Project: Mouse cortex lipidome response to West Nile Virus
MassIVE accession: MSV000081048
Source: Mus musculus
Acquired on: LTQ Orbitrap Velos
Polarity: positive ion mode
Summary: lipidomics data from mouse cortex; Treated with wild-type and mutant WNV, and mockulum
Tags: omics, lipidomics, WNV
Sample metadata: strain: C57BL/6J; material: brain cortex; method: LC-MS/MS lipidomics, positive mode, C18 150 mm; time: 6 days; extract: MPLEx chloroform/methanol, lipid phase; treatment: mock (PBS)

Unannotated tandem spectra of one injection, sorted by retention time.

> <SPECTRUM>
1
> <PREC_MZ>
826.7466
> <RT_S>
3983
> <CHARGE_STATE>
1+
809.849	28
808.830	58
798.348	4
783.449	10
781.684	10
768.682	9
766.693	5
763.818	81
716.621	5
708.005	4
686.953	4
664.710	10
663.776	14
646.779	9
641.752	5
627.767	7
543.506	5
529.609	5
522.689	5
507.697	100
493.702	6
470.370	4
381.660	4
329.342	54
275.301	5
257.234	18
185.201	12
END

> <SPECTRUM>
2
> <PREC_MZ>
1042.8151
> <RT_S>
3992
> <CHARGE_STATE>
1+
658.552	100
640.541	5
578.586	4
560.576	79
385.273	14
310.310	19
END

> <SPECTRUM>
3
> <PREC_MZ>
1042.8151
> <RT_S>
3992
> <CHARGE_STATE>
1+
1025.796	8
1024.779	31
1001.359	6
658.630	100
635.568	10
603.793	4
578.803	10
560.781	9
END

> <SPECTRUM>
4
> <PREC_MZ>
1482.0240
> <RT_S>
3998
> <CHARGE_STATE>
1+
1463.224	5
1422.153	5
881.753	8
880.659	42
879.601	81
878.680	100
877.674	85
876.647	63
875.602	16
861.600	8
860.580	9
854.674	5
851.685	5
606.610	8
605.695	21
604.667	30
603.629	32
602.595	20
601.656	5
END

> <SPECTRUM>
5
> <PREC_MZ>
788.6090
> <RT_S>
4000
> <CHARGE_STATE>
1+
770.963	19
731.365	4
647.609	5
524.582	5
397.456	8
283.002	4
268.994	5
183.999	100
END

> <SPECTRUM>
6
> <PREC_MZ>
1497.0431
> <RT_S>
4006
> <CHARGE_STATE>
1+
1454.311	8
1213.868	12
922.673	15
921.402	18
920.660	15
904.523	8
903.528	5
902.606	6
901.719	9
900.647	100
899.657	86
898.772	27
897.559	11
895.724	23
893.609	16
882.624	8
880.236	7
876.653	21
875.726	10
874.811	11
873.622	18
872.575	65
871.580	90
869.604	6
853.399	11
850.411	13
847.542	5
734.514	6
626.604	16
625.526	20
623.820	13
613.583	6
598.717	14
597.655	28
578.827	5
575.586	22
END

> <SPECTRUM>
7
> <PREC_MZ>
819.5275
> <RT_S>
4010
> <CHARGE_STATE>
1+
803.610	62
801.952	100
747.942	86
624.618	51
577.630	27
568.440	38
567.788	53
560.613	50
551.777	33
535.345	48
493.569	58
478.249	28
471.569	25
465.483	64
358.379	18
184.235	38
END

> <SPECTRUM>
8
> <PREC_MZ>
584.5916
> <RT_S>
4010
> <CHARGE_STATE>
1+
569.717	26
568.341	100
567.518	62
566.715	37
556.684	18
552.599	34
549.788	10
541.352	19
540.311	11
529.550	22
525.966	9
511.676	16
507.577	19
503.534	31
502.541	38
497.069	25
485.421	27
471.671	12
461.507	15
416.343	45
403.461	23
397.417	29
375.353	12
367.322	20
298.921	15
256.194	22
217.132	7
209.242	9
206.030	7
203.205	9
119.087	9
END

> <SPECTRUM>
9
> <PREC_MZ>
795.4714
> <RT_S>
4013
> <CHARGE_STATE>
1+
761.837	6
759.944	7
752.736	11
713.326	10
695.558	7
654.777	6
651.874	7
633.895	13
631.827	8
617.834	26
615.699	100
614.662	25
601.657	9
547.683	5
521.432	14
467.453	7
445.428	5
444.437	14
375.197	13
264.258	60
217.089	5
END

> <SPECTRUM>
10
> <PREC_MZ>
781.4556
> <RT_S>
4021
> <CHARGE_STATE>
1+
764.414	29
763.584	28
740.230	12
722.528	52
710.021	27
706.119	22
683.924	23
640.893	31
619.760	15
613.853	32
601.830	77
600.723	60
589.672	28
525.315	12
392.273	17
265.274	100
264.183	38
215.199	10
213.133	23
183.967	16
END

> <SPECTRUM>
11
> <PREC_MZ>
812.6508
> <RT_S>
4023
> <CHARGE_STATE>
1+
605.546	7
207.997	35
197.080	5
186.077	4
185.077	13
184.073	100
120.966	6
END

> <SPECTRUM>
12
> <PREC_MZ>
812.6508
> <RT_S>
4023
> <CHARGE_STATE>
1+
795.731	9
794.929	50
794.223	6
777.604	5
770.228	6
769.572	25
756.824	34
752.560	4
725.533	8
714.702	7
671.508	7
650.765	39
649.873	8
648.725	6
645.694	4
634.718	14
633.693	4
632.722	100
631.670	11
630.723	7
620.801	7
562.116	5
529.287	6
463.273	7
265.309	11
213.130	8
207.911	15
184.198	12
END

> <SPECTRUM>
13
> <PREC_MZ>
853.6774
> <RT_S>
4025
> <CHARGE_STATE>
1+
837.735	9
837.012	22
835.937	100
827.650	7
825.893	8
823.979	12
818.052	19
816.894	13
797.890	7
793.794	13
792.038	4
766.040	10
739.864	8
713.920	27
695.794	18
673.732	10
655.847	6
646.454	10
598.352	8
579.630	29
493.466	11
479.856	13
453.424	17
425.296	13
347.337	16
275.068	5
272.028	8
END

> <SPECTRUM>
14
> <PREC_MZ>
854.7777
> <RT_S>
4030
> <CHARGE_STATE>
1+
838.709	8
837.846	100
837.099	25
821.180	7
818.905	10
807.884	10
782.306	12
769.547	8
745.889	5
727.951	6
693.629	8
674.778	12
669.815	10
636.890	10
603.548	6
586.370	4
575.674	9
551.714	8
510.544	6
417.382	7
346.377	7
339.374	10
END

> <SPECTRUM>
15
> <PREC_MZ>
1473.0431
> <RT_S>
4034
1417.158	13
1415.716	24
1412.596	16
926.890	16
923.663	15
900.696	23
899.772	15
898.719	97
897.592	100
895.654	30
881.532	13
876.677	20
875.602	43
874.544	49
873.700	65
872.636	74
871.588	91
869.683	15
855.537	19
854.535	14
853.767	34
851.645	24
850.546	20
849.549	81
847.568	32
836.397	13
823.619	21
627.356	13
624.854	17
623.605	37
601.643	35
600.629	13
599.446	13
597.499	18
576.621	19
575.634	22
END

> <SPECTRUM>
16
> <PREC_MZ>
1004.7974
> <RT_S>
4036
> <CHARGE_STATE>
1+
1001.729	44
988.350	27
987.083	97
986.267	100
975.903	21
972.047	28
969.231	13
962.039	18
959.838	21
958.886	40
956.792	10
944.976	51
920.714	11
904.953	19
821.095	38
789.830	31
777.200	12
771.204	34
770.287	32
765.776	58
748.705	35
741.685	38
731.760	12
730.452	39
723.116	39
617.613	14
612.695	25
583.432	24
578.352	30
521.944	30
463.493	47
437.254	22
219.232	12
END

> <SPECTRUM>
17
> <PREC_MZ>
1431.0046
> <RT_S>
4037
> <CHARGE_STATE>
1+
1415.088	93
1414.274	73
1413.211	70
1399.510	40
1395.333	28
1375.702	59
1374.088	24
1373.349	23
1368.750	27
1166.134	52
1145.091	25
1047.101	9
939.604	38
880.895	66
853.790	38
839.812	21
834.212	17
826.575	21
823.893	16
821.929	23
807.817	21
804.744	83
780.875	26
779.751	100
763.858	15
758.558	30
730.713	35
622.427	28
575.471	42
385.293	26
END

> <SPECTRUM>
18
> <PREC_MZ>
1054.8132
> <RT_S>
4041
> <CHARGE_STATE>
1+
1037.959	100
1037.232	51
1017.419	9
1011.276	6
1007.843	23
995.649	74
971.927	16
967.065	24
923.747	19
922.151	8
916.323	14
913.823	16
869.667	12
847.892	12
798.689	12
792.775	8
768.729	23
727.874	4
670.481	6
526.595	20
490.569	9
303.322	7
END

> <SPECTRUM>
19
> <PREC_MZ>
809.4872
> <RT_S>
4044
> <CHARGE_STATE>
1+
792.431	39
750.659	8
435.473	100
417.497	62
340.146	10
307.368	5
184.114	6
END

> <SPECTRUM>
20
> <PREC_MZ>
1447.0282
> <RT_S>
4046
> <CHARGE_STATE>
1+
1419.644	24
1389.492	13
1388.427	13
1387.169	17
1372.406	12
1314.359	14
1291.243	10
1193.962	16
1036.814	18
983.858	12
944.957	13
900.399	14
899.697	22
898.833	24
898.102	20
877.545	13
873.617	13
872.595	15
871.574	88
850.701	39
849.667	100
845.620	10
823.932	26
822.717	40
821.532	12
819.656	45
806.413	20
796.451	10
795.692	34
626.886	38
625.823	23
597.640	21
576.664	11
575.603	39
574.416	11
545.692	10
END

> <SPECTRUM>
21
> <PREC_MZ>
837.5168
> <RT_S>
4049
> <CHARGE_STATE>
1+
821.611	14
820.922	35
819.713	51
811.028	29
807.871	41
806.579	8
800.736	19
795.371	39
794.504	51
779.854	23
778.930	35
762.058	22
714.816	13
694.989	25
675.844	19
658.577	100
655.763	12
653.625	77
645.718	27
549.670	35
514.123	21
339.329	30
208.024	24
184.141	23
END

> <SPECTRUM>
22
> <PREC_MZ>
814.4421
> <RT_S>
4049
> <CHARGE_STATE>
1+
814.442	70
787.976	6
773.284	7
769.851	6
673.515	50
602.534	6
570.914	6
423.380	13
257.938	7
201.093	7
184.073	100
164.008	22
120.965	15
END

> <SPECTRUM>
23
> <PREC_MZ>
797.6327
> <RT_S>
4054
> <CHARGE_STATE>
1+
779.786	35
765.608	47
755.730	9
754.445	13
741.688	11
727.598	12
715.628	37
713.731	20
687.671	17
673.594	10
661.646	8
659.646	13
656.698	8
647.615	16
635.750	12
631.551	7
621.608	8
618.964	12
617.753	33
616.685	15
613.680	16
601.790	21
600.800	25
599.644	11
593.518	9
585.841	10
579.672	12
550.002	11
536.345	10
469.172	9
408.484	10
300.305	15
283.301	16
241.193	9
198.069	47
196.994	100
END

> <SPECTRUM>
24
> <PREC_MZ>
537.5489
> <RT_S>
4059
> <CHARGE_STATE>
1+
519.618	16
483.574	100
482.699	35
481.224	4
467.317	4
465.547	30
463.667	16
462.653	15
450.399	14
447.398	21
445.772	4
439.278	9
429.344	17
409.419	9
384.214	8
377.464	4
317.239	17
283.349	5
281.281	8
255.003	13
251.216	12
239.282	10
237.209	36
184.211	6
END

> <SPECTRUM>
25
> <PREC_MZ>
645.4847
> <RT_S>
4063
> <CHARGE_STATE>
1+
627.609	26
613.533	24
603.600	4
575.576	8
563.600	17
549.475	13
535.530	7
507.439	4
495.479	5
493.308	4
467.462	6
461.551	11
449.504	11
447.470	6
441.408	5
435.528	15
269.254	4
243.273	4
237.141	6
203.215	4
197.040	100
END

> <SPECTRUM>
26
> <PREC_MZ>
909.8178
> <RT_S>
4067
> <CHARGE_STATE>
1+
896.296	45
892.985	92
892.054	100
891.176	60
882.841	61
880.967	93
852.456	43
848.931	18
822.271	18
811.765	77
737.699	23
691.685	61
684.936	61
657.569	32
628.793	22
627.353	16
538.595	19
527.718	12
506.607	20
456.346	22
295.082	8
283.174	22
END

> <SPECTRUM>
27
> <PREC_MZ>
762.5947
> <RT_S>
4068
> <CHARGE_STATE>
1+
744.766	10
743.894	9
650.394	4
621.607	8
564.987	4
478.569	4
282.289	4
281.224	4
185.075	10
184.050	100
END

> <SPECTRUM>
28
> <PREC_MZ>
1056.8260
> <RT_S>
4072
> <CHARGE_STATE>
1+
1039.972	14
1039.082	100
1038.197	38
1030.026	20
1024.971	20
1021.826	15
1013.342	12
998.061	74
997.157	50
899.262	14
873.597	48
865.153	12
854.467	8
851.982	9
817.115	20
803.738	18
792.718	53
783.950	17
770.750	17
769.655	19
752.959	15
743.864	14
741.692	12
718.815	13
651.418	32
611.740	9
609.023	13
603.146	12
527.453	33
526.777	12
463.532	9
452.385	10
434.317	17
430.334	11
403.359	9
401.376	11
END

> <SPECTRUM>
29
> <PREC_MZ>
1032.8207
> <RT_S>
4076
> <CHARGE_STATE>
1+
1015.038	26
1013.865	49
1005.145	13
996.145	10
989.744	17
974.061	18
971.674	12
952.912	17
896.907	12
848.776	27
847.974	10
840.541	18
795.144	14
750.868	27
731.629	10
723.813	11
704.482	19
703.457	14
701.483	13
672.700	11
666.808	12
660.950	11
636.708	16
632.777	24
631.369	15
630.744	24
620.691	30
616.888	39
614.732	100
599.383	10
588.692	37
495.486	10
455.432	21
415.311	10
385.335	13
264.288	43
END

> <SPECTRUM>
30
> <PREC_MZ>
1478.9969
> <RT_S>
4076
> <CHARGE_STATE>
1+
604.535	15
603.533	25
602.521	15
601.517	24
577.514	5
275.971	4
274.968	100
265.252	5
256.958	12
135.116	4
109.101	4
95.085	7
END

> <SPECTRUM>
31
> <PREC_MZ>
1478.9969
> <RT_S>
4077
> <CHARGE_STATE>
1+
902.588	9
901.578	26
900.630	6
879.573	5
878.619	27
877.594	96
876.602	28
875.614	100
874.658	5
873.568	5
859.742	6
857.563	4
852.527	8
851.618	18
627.751	5
604.664	8
603.636	29
602.651	10
601.570	30
577.599	7
END

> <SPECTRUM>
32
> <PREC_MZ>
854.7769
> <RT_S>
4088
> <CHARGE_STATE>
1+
843.440	22
837.695	62
836.888	100
827.692	42
795.765	58
782.854	64
780.757	25
753.047	32
627.780	41
608.346	8
605.864	44
586.553	10
582.702	36
575.517	26
571.494	30
533.324	19
514.306	15
487.352	26
471.091	26
461.168	43
317.347	59
END

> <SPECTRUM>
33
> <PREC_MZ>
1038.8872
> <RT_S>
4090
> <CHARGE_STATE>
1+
1022.102	13
1021.005	100
1003.981	12
998.909	6
993.685	6
981.259	5
979.734	11
979.041	11
976.126	27
903.908	8
897.868	16
895.162	4
840.961	4
833.011	4
800.784	4
793.612	8
738.150	10
729.827	5
706.524	7
671.998	4
638.910	7
624.849	4
621.738	4
595.699	6
593.827	6
577.682	66
452.932	9
451.514	5
438.443	4
431.336	7
427.657	13
388.393	5
339.310	36
337.394	4
313.239	19
END

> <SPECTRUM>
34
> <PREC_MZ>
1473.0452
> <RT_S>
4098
1455.232	17
1454.393	12
924.662	15
923.536	12
903.824	12
900.680	23
899.483	19
898.584	44
897.570	100
896.787	41
895.629	61
881.591	14
879.830	39
878.605	12
877.606	24
876.591	48
875.569	31
874.492	36
873.538	96
872.563	41
871.583	96
869.565	14
855.655	12
854.542	11
853.583	24
851.421	26
850.512	34
849.591	61
649.581	13
624.682	12
623.554	20
601.844	35
599.558	29
597.628	13
576.625	36
575.628	26
END

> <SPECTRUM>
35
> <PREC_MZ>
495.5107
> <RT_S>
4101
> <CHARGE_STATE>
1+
477.509	10
475.544	29
441.410	6
440.347	22
439.255	100
423.508	8
411.450	36
391.474	7
369.350	29
349.434	11
341.338	24
339.370	6
321.295	14
307.306	15
303.298	6
299.341	36
293.354	11
285.251	31
279.331	9
271.298	25
265.262	17
237.266	9
233.288	12
227.281	6
219.252	6
215.136	16
209.243	12
205.231	12
201.175	9
199.154	6
191.172	9
181.199	15
171.153	8
163.197	10
149.138	9
139.117	11
END

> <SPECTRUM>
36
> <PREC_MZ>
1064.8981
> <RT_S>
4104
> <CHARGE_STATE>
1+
1047.965	18
1047.161	100
1046.438	56
1035.027	26
1029.156	25
1006.231	29
1004.697	36
1003.294	13
966.710	13
892.566	22
882.884	15
839.670	18
833.772	27
779.354	18
764.538	21
763.929	23
755.565	27
736.529	14
710.623	24
707.794	19
685.841	19
656.765	21
651.674	20
648.768	42
605.594	29
593.643	16
549.850	21
454.273	14
451.447	26
438.308	18
437.530	17
430.394	65
423.484	33
412.417	26
409.416	15
395.424	15
END

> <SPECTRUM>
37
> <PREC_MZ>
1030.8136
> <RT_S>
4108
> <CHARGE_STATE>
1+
1012.979	8
1011.849	6
984.091	4
971.877	18
970.914	100
969.981	13
848.106	5
846.843	26
651.728	5
630.867	7
612.672	7
443.456	5
264.305	4
END

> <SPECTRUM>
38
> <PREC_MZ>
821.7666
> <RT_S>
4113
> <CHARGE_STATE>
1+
785.710	28
575.730	17
568.771	17
566.428	19
507.790	19
459.304	14
455.882	15
450.897	16
333.658	14
185.077	27
184.074	100
167.980	21
122.132	17
100.889	19
END

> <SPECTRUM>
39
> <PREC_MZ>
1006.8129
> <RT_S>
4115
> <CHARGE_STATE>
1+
989.698	10
989.067	44
988.320	100
987.167	64
982.276	14
979.203	20
962.306	27
951.870	12
948.120	27
946.971	21
918.089	19
827.033	13
738.937	14
735.701	42
722.242	13
712.771	18
703.491	17
666.790	10
635.695	21
628.348	13
605.661	33
604.725	11
589.970	20
587.794	35
587.010	24
559.784	27
548.589	23
478.308	11
402.336	21
379.350	18
356.317	9
303.215	19
292.223	14
265.311	38
264.285	69
252.315	17
END

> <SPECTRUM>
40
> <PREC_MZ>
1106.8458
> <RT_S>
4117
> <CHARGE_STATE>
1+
1098.001	10
1090.281	16
1089.152	52
1088.396	28
1075.104	9
1073.010	12
1071.151	7
1063.940	15
1063.168	7
1049.104	8
1047.940	100
1047.000	8
1022.236	8
1008.320	12
971.839	12
923.958	37
922.004	17
877.770	11
850.715	12
820.805	34
804.054	8
778.660	14
753.550	11
646.879	8
630.765	17
612.686	38
607.650	8
530.705	10
526.563	18
502.539	7
479.567	7
472.426	11
456.375	7
428.684	9
282.117	8
264.220	21
END
